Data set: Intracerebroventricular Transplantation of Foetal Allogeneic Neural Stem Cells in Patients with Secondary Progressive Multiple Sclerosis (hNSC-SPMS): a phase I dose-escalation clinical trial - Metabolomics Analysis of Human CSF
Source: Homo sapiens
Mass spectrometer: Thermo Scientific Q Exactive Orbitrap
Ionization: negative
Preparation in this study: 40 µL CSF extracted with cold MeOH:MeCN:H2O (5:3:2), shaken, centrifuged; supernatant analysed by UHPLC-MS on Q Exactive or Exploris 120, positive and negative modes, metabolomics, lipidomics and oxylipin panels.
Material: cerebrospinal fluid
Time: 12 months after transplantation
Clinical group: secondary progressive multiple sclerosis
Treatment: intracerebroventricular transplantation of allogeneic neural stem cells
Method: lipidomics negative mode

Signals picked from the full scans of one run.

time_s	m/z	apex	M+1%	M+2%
3	201.940	8.2e3	-	-
5	190.985	7.3e3	-	-
5	271.167	9.4e3	-	-
5	189.066	7.4e3	-	-
5	365.032	7.2e3	-	-
6	303.147	9.2e3	-	-
6	200.173	8.8e3	-	-
7	595.122	9.2e3	-	-
7	281.187	7.6e3	-	-
7	308.198	9.4e3	-	-
7	177.086	9.0e3	-	-
7	189.979	8.4e3	-	-
7	253.120	7.9e3	-	-
7	226.109	7.9e3	-	-
7	299.152	9.3e3	-	-
7	207.077	8.4e3	-	-
8	228.089	8.4e3	-	-
8	202.939	8.0e3	-	-
8	152.046	6.9e3	-	-
8	247.145	6.8e3	-	-
8	173.046	6.6e3	-	-
9	210.088	8.7e3	-	-
12	195.051	1.0e5	-	-
14	544.623	1.3e5	-	-
14	486.664	1.0e5	-	-
16	716.727	1.3e5	-	-
16	204.941	1.3e5	-	-
16	532.756	1.3e5	-	-
16	378.894	1.2e5	-	-
16	194.985	1.2e5	-	-
16	506.714	1.2e5	-	-
16	354.799	1.2e5	-	-
16	516.725	1.2e5	-	-
16	450.952	1.1e5	-	-
16	772.688	1.1e5	-	-
16	426.907	1.0e5	-	-
16	376.897	1.0e5	-	-
16	160.998	1.0e5	-	-
16	286.772	1.0e5	-	-
16	610.595	1.0e5	-	-
16	546.645	9.8e4	-	-
16	532.954	9.4e4	-	-
16	666.557	9.4e4	-	-
16	436.802	9.1e4	-	-
16	446.759	8.9e4	-	-
16	668.554	8.6e4	-	-
16	452.949	8.6e4	-	-
16	645.131	8.4e4	-	-
16	746.646	8.4e4	-	-
16	320.884	8.3e4	-	-
16	496.760	7.9e4	-	-
16	830.564	7.5e4	-	-
17	412.844	1.2e5	-	-
17	796.732	1.2e5	-	-
17	738.691	1.2e5	-	-
17	474.996	1.1e5	-	-
17	818.697	1.1e5	-	-
17	554.718	1.1e5	-	-
17	818.780	1.1e5	-	-
17	728.904	1.1e5	-	-
17	636.721	1.1e5	-	-
17	794.734	1.1e5	-	-
17	690.602	1.1e5	-	-
17	460.848	1.0e5	-	-
17	712.649	1.0e5	-	-
17	740.772	1.0e5	-	-
17	390.797	9.5e4	-	-
17	456.769	9.3e4	-	-
17	772.605	7.6e4	-	-
17	436.914	6.9e4	-	-
18	239.077	1.3e5	-	-
18	700.783	1.3e5	-	-
18	498.842	1.3e5	-	-
18	602.893	1.2e5	-	-
18	578.764	1.2e5	-	-
18	820.695	1.2e5	-	-
18	808.910	1.1e5	-	-
18	576.851	1.1e5	-	-
18	786.863	1.0e5	-	-
18	676.738	9.8e4	-	-
18	440.883	9.6e4	-	-
18	660.767	9.5e4	-	-
18	482.811	8.4e4	-	-
18	518.918	8.3e4	-	-
18	556.999	8.0e4	-	-
18	354.911	8.0e4	-	-
19	520.806	1.3e5	-	-
19	706.859	1.1e5	-	-
19	786.780	9.8e4	-	-
19	588.942	9.7e4	-	-
19	670.863	9.5e4	-	-
19	391.072	9.5e4	-	-
19	708.857	8.5e4	-	-
21	568.978	1.3e5	-	-
21	385.009	1.2e5	-	-
21	378.956	1.1e5	-	-
21	357.016	1.0e5	-	-
21	486.892	1.0e5	-	-
21	832.955	9.8e4	-	-
21	938.920	9.8e4	-	-
